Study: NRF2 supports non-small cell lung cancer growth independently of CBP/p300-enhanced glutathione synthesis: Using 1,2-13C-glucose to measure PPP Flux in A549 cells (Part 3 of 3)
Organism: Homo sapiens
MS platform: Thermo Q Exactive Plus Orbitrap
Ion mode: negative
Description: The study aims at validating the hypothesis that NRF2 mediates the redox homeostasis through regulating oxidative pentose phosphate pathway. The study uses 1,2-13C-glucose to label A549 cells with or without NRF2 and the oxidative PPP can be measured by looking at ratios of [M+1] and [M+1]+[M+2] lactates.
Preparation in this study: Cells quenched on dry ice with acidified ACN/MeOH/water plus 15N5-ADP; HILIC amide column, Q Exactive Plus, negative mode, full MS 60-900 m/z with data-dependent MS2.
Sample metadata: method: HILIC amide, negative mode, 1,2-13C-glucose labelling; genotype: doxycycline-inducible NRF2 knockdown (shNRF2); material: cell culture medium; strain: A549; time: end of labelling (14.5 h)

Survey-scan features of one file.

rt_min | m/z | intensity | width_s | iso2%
0.11 | 128.011 | 1.5e5 | 1 | -
0.11 | 155.035 | 9.1e4 | 1 | -
0.11 | 143.035 | 8.7e4 | 1 | -
0.12 | 117.019 | 1.6e6 | 1 | -
0.12 | 60.016 | 9.7e5 | 1 | -
0.12 | 72.992 | 9.1e5 | 1 | -
0.12 | 109.040 | 6.7e5 | 1 | -
0.12 | 134.046 | 6.7e5 | 1 | -
0.12 | 95.024 | 3.7e5 | 1 | -
0.12 | 122.035 | 3.6e5 | 1 | -
0.12 | 96.008 | 3.0e5 | 1 | -
0.12 | 101.060 | 2.8e5 | 1 | -
0.12 | 108.019 | 2.7e5 | 1 | -
0.12 | 87.008 | 2.6e5 | 1 | -
0.12 | 111.019 | 2.4e5 | 1 | -
0.12 | 137.035 | 2.2e5 | 1 | -
0.12 | 125.035 | 2.1e5 | 1 | -
0.12 | 73.028 | 2.0e5 | 1 | -
0.12 | 87.044 | 1.9e5 | 1 | -
0.12 | 110.035 | 1.6e5 | 1 | -
0.12 | 110.024 | 1.4e5 | 1 | -
0.12 | 121.040 | 1.4e5 | 1 | -
0.12 | 112.003 | 1.3e5 | 1 | -
0.12 | 82.029 | 1.1e5 | 1 | -
0.12 | 128.034 | 1.1e5 | 1 | -
0.12 | 164.046 | 1.1e5 | 2 | -
0.12 | 135.030 | 8.9e4 | 1 | -
0.12 | 89.023 | 8.9e4 | 2 | -
0.12 | 152.046 | 8.8e4 | 2 | -
0.13 | 130.930 | 5.5e5 | 1 | -
0.13 | 131.035 | 4.9e5 | 2 | -
0.13 | 232.975 | 2.7e5 | 1 | -
0.13 | 143.034 | 8.9e4 | 6 | -
0.14 | 112.998 | 1.6e6 | 1 | -
0.14 | 135.944 | 1.4e6 | 1 | -
0.14 | 121.999 | 1.3e6 | 1 | -
0.14 | 161.913 | 1.2e6 | 1 | -
0.14 | 125.899 | 8.5e5 | 1 | -
0.14 | 109.040 | 7.1e5 | 1 | -
0.14 | 68.013 | 7.0e5 | 1 | -
0.14 | 99.019 | 6.1e5 | 1 | -
0.14 | 66.009 | 6.1e5 | 1 | -
0.14 | 91.029 | 5.9e5 | 1 | -
0.14 | 109.998 | 5.4e5 | 1 | -
0.14 | 111.019 | 5.3e5 | 1 | -
0.14 | 137.939 | 4.9e5 | 1 | -
0.14 | 112.014 | 4.7e5 | 1 | -
0.14 | 88.003 | 4.1e5 | 1 | -
0.14 | 138.019 | 4.1e5 | 1 | -
0.14 | 96.008 | 3.8e5 | 9 | -
0.14 | 95.024 | 3.6e5 | 2 | -
0.14 | 147.946 | 3.4e5 | 1 | -
0.14 | 107.035 | 3.3e5 | 1 | -
0.14 | 122.024 | 2.8e5 | 2 | -
0.14 | 97.039 | 2.8e5 | 3 | -
0.14 | 124.051 | 2.6e5 | 1 | -
0.14 | 103.956 | 2.5e5 | 1 | -
0.14 | 171.957 | 2.5e5 | 1 | -
0.14 | 110.035 | 2.2e5 | 3 | -
0.14 | 84.008 | 2.1e5 | 1 | -
0.14 | 138.030 | 1.7e5 | 1 | -
0.14 | 127.014 | 1.6e5 | 1 | -
0.14 | 149.944 | 1.5e5 | 1 | -
0.14 | 123.019 | 1.5e5 | 1 | -
0.14 | 109.003 | 1.5e5 | 1 | -
0.14 | 120.056 | 1.4e5 | 1 | -
0.14 | 84.019 | 1.4e5 | 1 | -
0.14 | 126.030 | 1.3e5 | 2 | -
0.14 | 137.035 | 1.3e5 | 11 | -
0.14 | 123.030 | 1.3e5 | 1 | -
0.14 | 154.025 | 1.2e5 | 2 | -
0.14 | 126.019 | 1.2e5 | 2 | -
0.14 | 89.940 | 1.2e5 | 2 | -
0.14 | 99.007 | 1.2e5 | 1 | -
0.14 | 162.913 | 1.1e5 | 2 | -
0.14 | 115.014 | 1.0e5 | 2 | -
0.14 | 96.019 | 8.0e4 | 1 | -
0.14 | 339.904 | 1.2e6 | 1 | -
0.14 | 72.992 | 1.2e6 | 1 | -
0.14 | 121.028 | 8.8e5 | 6 | -
0.14 | 69.008 | 8.7e5 | 1 | -
0.14 | 98.023 | 8.1e5 | 7 | -
0.14 | 100.003 | 8.1e5 | 1 | -
0.14 | 115.003 | 4.2e5 | 1 | -
0.14 | 137.023 | 3.6e5 | 1 | -
0.14 | 103.002 | 3.1e5 | 1 | -
0.14 | 135.894 | 2.6e5 | 16 | -
0.14 | 127.896 | 2.5e5 | 1 | -
0.14 | 114.018 | 2.1e5 | 2 | -
0.14 | 71.013 | 2.1e5 | 12 | -
0.14 | 213.055 | 2.1e5 | 2 | -
0.14 | 112.039 | 2.0e5 | 6 | -
0.14 | 148.906 | 2.0e5 | 2 | -
0.14 | 137.009 | 1.9e5 | 1 | -
0.14 | 229.050 | 1.9e5 | 1 | -
0.14 | 110.023 | 1.8e5 | 6 | -
0.14 | 87.019 | 1.7e5 | 4 | -
0.14 | 116.034 | 1.7e5 | 2 | -
0.14 | 87.007 | 1.6e5 | 19 | -
0.14 | 249.844 | 1.4e5 | 2 | -
